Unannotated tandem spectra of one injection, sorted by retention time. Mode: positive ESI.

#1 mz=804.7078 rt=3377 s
HIGH [above 50% of base peak]	561.3372, 533.1989
MID [15-50%]	787.1417, 786.3392, 559.3130, 549.1058, 547.2274, 535.1887, 531.2042, 521.1847, 519.1744, 507.3011, 505.2104
LOW [below 15%]	787.6865, 769.9214, 769.1594, 645.0964, 601.1341, 589.2982, 587.3420, 575.3236, 573.4581, 560.7806, 545.5565, 544.9835, 493.3877, 467.3721, 313.2263

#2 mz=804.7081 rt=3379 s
HIGH [above 50% of base peak]	561.2546, 533.2173
MID [15-50%]	787.3515, 786.5851, 769.3596, 559.3352, 549.3276, 547.1273, 545.1505, 535.2650, 521.2409, 519.4012, 507.2654, 505.1978
LOW [below 15%]	786.0709, 770.7379, 764.8528, 736.6725, 735.4805, 603.4502, 589.2906, 587.2429, 575.2200, 563.2232, 548.6816, 531.2806, 518.7563, 493.2676

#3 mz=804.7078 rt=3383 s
HIGH [above 50% of base peak]	547.1290, 533.2658
MID [15-50%]	787.3871, 786.6912, 769.3116, 561.2217, 559.1996, 549.1271, 535.2459, 519.1885, 507.2142
LOW [below 15%]	786.1274, 663.1899, 589.4709, 575.1940, 573.2134, 563.2007, 547.9163, 545.2193, 531.2960, 521.3890, 520.7979, 505.2895, 499.0114, 493.0731, 313.2039, 311.0487, 285.1636

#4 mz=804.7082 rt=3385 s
HIGH [above 50% of base peak]	787.2193, 561.2278, 559.1760, 535.3370, 533.4003, 521.3392, 519.1881, 507.1838
MID [15-50%]	769.2500, 589.4679, 587.3381, 575.2390, 573.1930, 549.2498, 547.4489, 532.8833, 505.1524, 493.2723
LOW [below 15%]	786.3613, 740.6930, 563.3322, 562.4163, 546.8983, 545.4330, 531.5065, 530.8990, 325.1760, 285.2415

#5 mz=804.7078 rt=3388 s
HIGH [above 50% of base peak]	787.2919, 533.1991
MID [15-50%]	786.2255, 575.2833, 561.4000, 559.3691, 547.2238, 535.2745, 521.1640, 519.2548, 507.3024, 505.2387
LOW [below 15%]	769.5464, 768.8582, 605.3232, 589.2950, 587.4042, 573.3057, 563.3873, 558.8498, 548.7895, 545.2332, 531.2460, 509.2721, 493.3261, 414.8634, 311.1242, 285.0761

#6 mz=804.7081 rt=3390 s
HIGH [above 50% of base peak]	561.2193, 533.2023, 519.3470
MID [15-50%]	787.3961, 786.6193, 559.5027, 559.0018, 549.1097, 547.2202, 535.2355, 531.3013, 521.1382, 507.3179, 505.1330
LOW [below 15%]	770.5214, 769.3506, 768.8121, 757.8865, 603.1651, 589.4614, 587.1069, 575.2412, 573.2900, 563.3397, 545.4294, 518.7906, 311.2964, 285.2530

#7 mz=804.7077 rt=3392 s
HIGH [above 50% of base peak]	533.2369
MID [15-50%]	787.3464, 786.8222, 786.1804, 561.2016, 559.2906, 549.3759, 547.2218, 535.1715, 521.2037, 519.0917, 507.3864
LOW [below 15%]	770.6495, 769.5614, 768.9850, 619.3745, 589.2211, 575.3831, 573.2885, 563.3179, 545.0471, 531.0435, 506.8566, 505.6773, 505.1338, 494.2373, 311.1629, 285.2277

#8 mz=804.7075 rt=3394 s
HIGH [above 50% of base peak]	533.3439
MID [15-50%]	787.2819, 575.3531, 561.1337, 559.2118, 547.3463, 535.2372, 532.7844, 531.2855, 521.3245, 519.1715, 507.2639
LOW [below 15%]	787.7928, 786.7117, 786.0234, 768.1075, 589.2737, 587.3615, 573.4568, 563.1707, 559.7129, 549.3290, 545.1976, 505.1348, 493.2949, 481.5807, 311.2016, 285.1593

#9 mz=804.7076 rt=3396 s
HIGH [above 50% of base peak]	787.3149, 533.2595, 521.2654
MID [15-50%]	769.2239, 561.3484, 559.3056, 549.2351, 547.1889, 535.2611, 519.1167, 507.1538, 505.1752
LOW [below 15%]	786.0121, 770.6639, 663.3388, 619.1733, 603.6968, 589.2824, 587.3442, 575.3585, 573.1419, 563.2241, 545.2158, 531.3074, 509.2266, 493.3663, 488.8819, 285.1515

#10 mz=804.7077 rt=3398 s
HIGH [above 50% of base peak]	787.1303, 533.2361
MID [15-50%]	786.3159, 561.1374, 559.2990, 547.3265, 535.1785, 521.3057, 519.0546, 507.2953
LOW [below 15%]	769.6234, 769.0765, 663.4236, 589.2056, 587.4357, 577.1002, 575.3868, 563.4487, 549.2903, 545.3872, 531.3440, 530.8378, 505.3050, 493.0238, 488.7379, 284.9586, 282.9662, 254.7561

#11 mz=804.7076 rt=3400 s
HIGH [above 50% of base peak]	787.3228, 559.1393, 547.2320, 535.2486, 533.1539
MID [15-50%]	786.6423, 769.2610, 575.2949, 561.3279, 549.1353, 545.2894, 521.1002, 519.0995, 507.2629, 505.2402, 493.2184, 285.0594
LOW [below 15%]	786.0767, 757.6736, 663.3712, 589.3409, 587.2265, 573.3397, 563.2480, 548.4453, 531.2462, 509.3785, 311.1602

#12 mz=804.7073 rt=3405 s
HIGH [above 50% of base peak]	787.2052, 559.2645, 535.2015, 533.2010, 519.1525
MID [15-50%]	575.3400, 561.1843, 547.3182, 545.3355, 531.3028, 521.2789, 507.2435, 505.1174
LOW [below 15%]	786.4183, 785.7366, 770.2534, 769.5784, 603.2898, 589.3453, 587.3386, 577.3719, 563.1991, 549.3098, 509.4029, 495.4418, 493.4193, 488.7631, 285.2506

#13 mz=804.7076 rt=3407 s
HIGH [above 50% of base peak]	787.2498, 561.2191, 547.2311, 535.2578, 533.1770, 507.3344
MID [15-50%]	575.2155, 559.1002, 545.3640, 531.2732, 521.0925, 519.2501, 505.3778
LOW [below 15%]	786.4260, 770.5590, 769.4168, 757.6490, 663.5414, 603.4918, 601.5131, 589.3448, 573.2917, 563.2883, 559.6525, 549.4633, 548.9537, 509.2381, 313.1956

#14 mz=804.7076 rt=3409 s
HIGH [above 50% of base peak]	787.0373, 559.2794, 535.3341, 533.1965
MID [15-50%]	787.6224, 786.0497, 769.2591, 587.4517, 575.3389, 563.5125, 561.6246, 561.1168, 547.2668, 545.1203, 521.2683, 519.4515, 507.1796, 505.2497
LOW [below 15%]	770.5408, 589.0660, 549.3560, 531.2092, 524.0683, 518.8996, 517.3845, 509.2589, 481.1602, 285.2146

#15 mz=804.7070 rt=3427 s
HIGH [above 50% of base peak]	787.4319, 786.8502, 547.2318, 535.2511, 533.2047, 521.2626
MID [15-50%]	786.1804, 770.4891, 769.3251, 575.5157, 563.3216, 561.2864, 559.5261, 558.9893, 549.2978, 545.2573, 531.2638, 519.2190, 509.3442, 507.3412, 505.3020, 481.3395, 311.1819
LOW [below 15%]	716.4940, 573.2778, 532.6619, 508.7452, 488.8054

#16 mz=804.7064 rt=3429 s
HIGH [above 50% of base peak]	787.3327, 533.2890
MID [15-50%]	785.7569, 769.3548, 561.2259, 559.1939, 547.2395, 535.4257, 534.8653, 521.3014, 519.2136, 509.1920, 507.2563, 505.0939
LOW [below 15%]	786.6016, 757.7740, 705.4517, 619.2886, 605.2740, 577.2814, 575.3368, 562.2018, 548.8757, 545.3549, 531.1783, 488.8326, 481.3377, 297.2215

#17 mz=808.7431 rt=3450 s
HIGH [above 50% of base peak]	790.8619, 721.4568
MID [15-50%]	786.4827, 762.0793, 761.5784, 667.1310, 655.5558, 631.2032, 619.4658, 546.0986, 525.2366, 524.2289
LOW [below 15%]	788.1207, 772.4553, 771.5246, 759.2030, 740.8687, 687.8124, 678.6332, 677.9167, 579.1943, 550.2500, 440.5000, 392.6667, 389.4538, 296.8333, 288.0353, 255.0833

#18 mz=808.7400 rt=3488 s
HIGH [above 50% of base peak]	790.7772, 790.2369
MID [15-50%]	765.4245, 758.7231, 749.0252, 690.9246, 687.9516, 685.6107, 642.2812, 636.7884, 622.4808, 607.9830, 549.6042, 323.1966, 308.7825
LOW [below 15%]	749.5436, 745.3723, 655.0834, 626.6667, 589.0401, 546.1242, 537.0833, 524.0000, 492.4522, 448.3666, 421.8333, 369.0429, 358.6667

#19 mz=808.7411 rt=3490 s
HIGH [above 50% of base peak]	790.3682, 789.7921
MID [15-50%]	772.9465, 762.4039, 745.0668, 727.7153, 683.1203, 672.4417, 552.2925, 551.0353, 536.8601, 509.4251, 459.1273, 386.2875
LOW [below 15%]	771.5834, 761.8666, 751.2500, 745.5834, 612.0834, 605.4495, 576.5418, 564.4167, 562.0834, 557.1667, 524.4517, 495.2099, 438.0442, 433.2950

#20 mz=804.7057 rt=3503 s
HIGH [above 50% of base peak]	549.1688, 535.2297, 495.2212
MID [15-50%]	787.3914, 786.5413, 769.3198, 577.3048, 563.2056, 559.3603, 558.7120, 533.2493, 531.2285, 522.7476, 509.3212, 505.2084
LOW [below 15%]	754.4793, 687.2598, 605.2889, 604.1256, 566.5454, 562.4172, 561.2307, 545.2008, 521.3895, 506.4604, 481.2072, 401.0085, 285.1500

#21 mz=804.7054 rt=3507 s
HIGH [above 50% of base peak]	786.3902, 549.1523, 535.3978, 522.3162, 509.2201, 495.1883
MID [15-50%]	787.5557, 787.0045, 770.4531, 769.4241, 577.2629, 563.4747, 559.2104, 533.2707, 531.2259, 481.1799
LOW [below 15%]	772.7089, 754.7827, 682.4586, 619.2907, 605.3207, 562.4738, 551.3790, 547.1510, 523.3409, 519.2543, 507.5294, 261.0962

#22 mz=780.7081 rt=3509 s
HIGH [above 50% of base peak]	535.1934, 521.1993, 509.2770, 481.1599
MID [15-50%]	763.2458, 563.0870, 549.2180
LOW [below 15%]	763.7838, 762.6866, 761.6195, 760.9177, 743.6064, 734.8289, 733.8144, 721.2609, 712.0753, 706.9548, 682.2151, 681.0830, 591.3336, 535.8085, 523.7066, 523.0012, 521.9908, 507.1788, 493.2236, 391.8374, 389.8560

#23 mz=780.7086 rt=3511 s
HIGH [above 50% of base peak]	535.2280, 521.2306, 509.2512, 481.0952
MID [15-50%]	763.0657, 563.3262, 549.4081, 523.3822, 493.1747
LOW [below 15%]	763.6382, 762.4243, 706.8688, 699.6723, 646.9421, 619.8710, 577.4417, 548.8974, 524.6341, 522.4457, 460.4111, 442.1300, 392.1889

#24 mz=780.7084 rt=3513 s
HIGH [above 50% of base peak]	535.2386, 521.2045, 509.1975
MID [15-50%]	762.7806, 563.2098, 549.2214, 507.2435, 493.2823, 481.2570
LOW [below 15%]	763.4460, 762.2687, 761.5411, 758.5258, 733.9004, 682.0692, 645.4034, 590.8505, 577.2468, 568.2465, 537.3550, 524.5542, 523.7142, 523.1790, 522.4040, 392.1955, 389.2270

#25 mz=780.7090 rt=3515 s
HIGH [above 50% of base peak]	549.2344, 535.2165, 521.2132, 509.1810, 481.2675
MID [15-50%]	763.2725, 762.3738, 563.2066
LOW [below 15%]	763.8697, 761.4808, 717.2964, 690.0194, 681.1172, 577.0778, 537.1453, 524.3222, 523.7722, 523.2374, 522.5043, 521.8552, 507.3007, 493.3248, 390.0517

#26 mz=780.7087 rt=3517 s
HIGH [above 50% of base peak]	535.1552, 521.1699, 509.2007, 481.2368
MID [15-50%]	763.2532, 563.2388, 549.1602
LOW [below 15%]	762.6312, 761.8619, 761.2462, 623.9980, 623.0637, 537.4026, 535.6923, 524.4271, 523.3438, 522.3990, 506.8425, 493.2654

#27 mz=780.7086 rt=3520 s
HIGH [above 50% of base peak]	549.2479, 535.2144, 521.1202, 509.1988, 481.1939
MID [15-50%]	763.3112, 563.2463
LOW [below 15%]	762.3184, 715.4537, 706.5998, 682.2296, 648.2800, 537.3454, 535.7719, 524.4660, 523.4810, 521.6294, 507.1778, 493.2296, 423.4008, 390.1494

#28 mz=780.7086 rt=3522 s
HIGH [above 50% of base peak]	549.2820, 535.2522, 521.1830, 509.2567, 481.1512
MID [15-50%]	762.7582, 563.2183, 523.3830, 507.1876
LOW [below 15%]	763.5114, 762.0031, 761.2891, 537.2423, 534.6087, 524.4170, 522.1011, 493.2068

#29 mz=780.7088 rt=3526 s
HIGH [above 50% of base peak]	549.2238, 535.1594, 521.1955, 509.1552, 481.1367
MID [15-50%]	763.3674, 563.1714, 507.1877
LOW [below 15%]	762.7111, 762.1337, 761.6328, 633.2831, 591.6804, 549.7656, 537.3267, 535.7667, 524.4691, 523.8743, 523.2255, 522.3818, 509.7206, 493.1711, 481.6949, 299.2964

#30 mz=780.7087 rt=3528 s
HIGH [above 50% of base peak]	549.3621, 535.2232, 521.1783, 509.2209, 481.1487
MID [15-50%]	763.2017, 563.4109, 507.2177
LOW [below 15%]	762.4104, 761.4935, 733.9814, 706.9154, 591.1729, 577.2349, 548.8453, 537.5950, 537.0848, 535.7711, 524.4123, 523.4019, 522.3742, 520.3539, 493.3322, 481.7075

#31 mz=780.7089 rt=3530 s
HIGH [above 50% of base peak]	549.2209, 535.2020, 521.2016, 509.2002, 481.1746
MID [15-50%]	563.2393, 507.1682
LOW [below 15%]	763.2878, 762.7668, 762.1812, 761.3211, 743.7607, 577.3885, 549.7644, 537.1608, 524.5128, 523.8154, 523.2690, 522.5298, 520.4933, 493.2592

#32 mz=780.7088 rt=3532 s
HIGH [above 50% of base peak]	549.2476, 535.2069, 521.1911, 509.1444, 481.1765
MID [15-50%]	763.0548, 563.2662, 523.3713, 507.2300
LOW [below 15%]	762.1686, 733.3792, 717.0866, 682.1208, 577.5952, 577.0494, 537.4260, 536.9075, 522.4033, 509.6925, 493.5938, 492.9422

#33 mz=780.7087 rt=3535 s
HIGH [above 50% of base peak]	549.1816, 535.2170, 509.1987, 481.2050
MID [15-50%]	763.2186, 563.2134, 521.1211, 507.1911
LOW [below 15%]	762.6234, 761.4880, 577.2473, 549.6996, 537.3588, 523.7038, 523.1628, 522.3179, 521.6354, 493.2118

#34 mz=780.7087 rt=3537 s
HIGH [above 50% of base peak]	549.1711, 535.2161, 521.1895, 509.2077, 481.1886
MID [15-50%]	763.2496, 762.7375, 563.2093, 537.2037, 507.2178
LOW [below 15%]	761.8394, 761.2726, 577.2263, 549.7210, 535.7652, 524.4054, 523.5186, 522.4775, 509.7717, 493.2288

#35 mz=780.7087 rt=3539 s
HIGH [above 50% of base peak]	549.2828, 535.2029, 521.1737, 509.2679, 481.1774
MID [15-50%]	577.1527, 563.2763, 507.2301
LOW [below 15%]	763.5746, 763.0138, 762.3755, 761.5295, 548.7115, 537.3176, 535.7922, 524.5759, 523.6393, 508.7323, 493.3206, 492.7276, 481.6906

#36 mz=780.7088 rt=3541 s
HIGH [above 50% of base peak]	549.2156, 535.1955, 521.2153, 509.2147, 481.1956
MID [15-50%]	763.2468, 577.2841, 563.1869, 507.1861
LOW [below 15%]	762.5234, 549.7714, 537.1747, 523.5197, 522.4932, 493.2708

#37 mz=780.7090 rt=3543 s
HIGH [above 50% of base peak]	549.1952, 535.1616, 521.1938, 509.2227, 481.1623
MID [15-50%]	763.2183, 577.2245, 563.1204, 507.2245, 493.3195
LOW [below 15%]	762.3632, 761.4984, 680.9442, 537.2642, 524.2626, 506.6819, 481.7157

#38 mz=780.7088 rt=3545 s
HIGH [above 50% of base peak]	549.3508, 535.1910, 521.1951, 509.1690, 507.1399, 481.1469
MID [15-50%]	763.4891, 762.9721, 577.1664, 563.3204
LOW [below 15%]	762.4329, 761.6448, 577.7554, 548.7988, 537.2887, 523.3785, 493.2569, 392.1800

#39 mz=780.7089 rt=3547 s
HIGH [above 50% of base peak]	549.2339, 535.1873, 509.1737, 507.1819, 481.2114
MID [15-50%]	763.2418, 577.1937, 563.1791, 521.0775
LOW [below 15%]	762.2928, 699.0529, 537.3431, 535.7015, 524.3502, 523.2825, 521.6050, 509.6855, 493.1098

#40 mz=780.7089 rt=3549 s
HIGH [above 50% of base peak]	549.2093, 535.2209, 521.1979, 509.1912, 507.2134, 481.1896
MID [15-50%]	763.0843, 577.2322, 563.2366
LOW [below 15%]	763.6270, 537.1135, 523.5650, 520.4661, 493.1406, 467.2811

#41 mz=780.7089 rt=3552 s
HIGH [above 50% of base peak]	549.2008, 535.1924, 521.2194, 509.1548, 507.1942, 481.1987
MID [15-50%]	763.2436, 577.1870, 563.3626, 509.6665
LOW [below 15%]	762.4470, 721.3633, 577.7450, 549.7105, 537.4351, 536.8171, 535.6940, 506.5717, 495.2752, 493.3114

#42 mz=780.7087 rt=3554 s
HIGH [above 50% of base peak]	549.2469, 535.1823, 509.1918, 507.1617, 481.1713
MID [15-50%]	763.1071, 577.3494, 563.3443, 521.1600
LOW [below 15%]	576.6677, 548.6619, 537.2040, 535.7022, 521.7976, 507.7159, 493.2088, 481.7050

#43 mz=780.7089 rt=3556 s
HIGH [above 50% of base peak]	549.2186, 535.2247, 509.1978, 507.2048, 481.1816
MID [15-50%]	763.3159, 577.1846, 563.2798, 521.2156
LOW [below 15%]	762.6354, 548.5198, 537.2183, 520.6735, 493.2061

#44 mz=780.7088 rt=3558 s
HIGH [above 50% of base peak]	549.2438, 535.1467, 521.2057, 509.1778, 507.0859, 481.1715
MID [15-50%]	763.2512, 577.2220, 563.1674, 537.2732
LOW [below 15%]	762.2587, 548.4933, 509.7004, 507.5888, 493.1732, 479.2740

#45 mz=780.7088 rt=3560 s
HIGH [above 50% of base peak]	549.1437, 535.1822, 509.1992, 507.2161, 481.1411
MID [15-50%]	763.2162, 577.2100, 537.1454, 521.1856
LOW [below 15%]	762.5749, 733.8388, 563.5271, 562.9643, 549.7136, 535.7750, 521.7029, 509.7637, 506.5130, 493.2899

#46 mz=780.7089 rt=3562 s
HIGH [above 50% of base peak]	549.1790, 535.1729, 509.1767, 507.1777, 481.2146
MID [15-50%]	763.1620, 577.3896, 537.3212, 521.2001, 493.4362
LOW [below 15%]	762.2288, 576.6620, 563.2945, 549.7464, 523.6003, 507.7088, 492.9253, 479.1023

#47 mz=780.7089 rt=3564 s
HIGH [above 50% of base peak]	509.2023, 507.1347
MID [15-50%]	763.1970, 577.2112, 563.2165, 549.3438, 537.1555, 535.2226, 521.2479, 493.2876, 481.1781
LOW [below 15%]	762.4338, 548.7744, 479.2034

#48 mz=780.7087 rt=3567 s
HIGH [above 50% of base peak]	549.2017, 509.1736, 507.1914, 481.1276
MID [15-50%]	763.2950, 577.1829, 563.2807, 537.2557, 535.1845, 521.1814, 493.1859
LOW [below 15%]	647.2132, 591.3160, 535.7210, 523.5174, 509.6875, 481.7113, 479.1983

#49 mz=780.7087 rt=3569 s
HIGH [above 50% of base peak]	549.2251, 535.1931, 509.2280, 507.1273
MID [15-50%]	763.2020, 577.1705, 563.2680, 537.3035, 521.1300, 493.2737, 481.2187
LOW [below 15%]	762.3362, 577.6866, 535.7803, 508.6018, 507.7191, 495.3756, 479.2007

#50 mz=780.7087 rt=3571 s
HIGH [above 50% of base peak]	509.1982, 507.2023
MID [15-50%]	763.1813, 577.2708, 549.2076, 537.1856, 535.1500, 521.2062, 493.2465, 481.1888
LOW [below 15%]	762.3647, 563.3217, 479.1063

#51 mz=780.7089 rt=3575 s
HIGH [above 50% of base peak]	535.2297, 509.1907, 507.2211
MID [15-50%]	577.2746, 549.1130, 537.2955, 521.2354, 481.2984
LOW [below 15%]	763.3354, 762.5382, 744.8355, 709.1002, 699.1213, 681.6359, 680.9526, 591.5350, 563.2480, 535.7646, 507.8729, 495.2722, 493.3676, 492.8200, 479.3074, 467.3073

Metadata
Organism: Homo sapiens
Preparation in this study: Lipid extraction from cultured fibroblasts; lipidomics by LC-MS.
Sample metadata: treatment: human cytomegalovirus infection; material: fibroblast cells
Dataset: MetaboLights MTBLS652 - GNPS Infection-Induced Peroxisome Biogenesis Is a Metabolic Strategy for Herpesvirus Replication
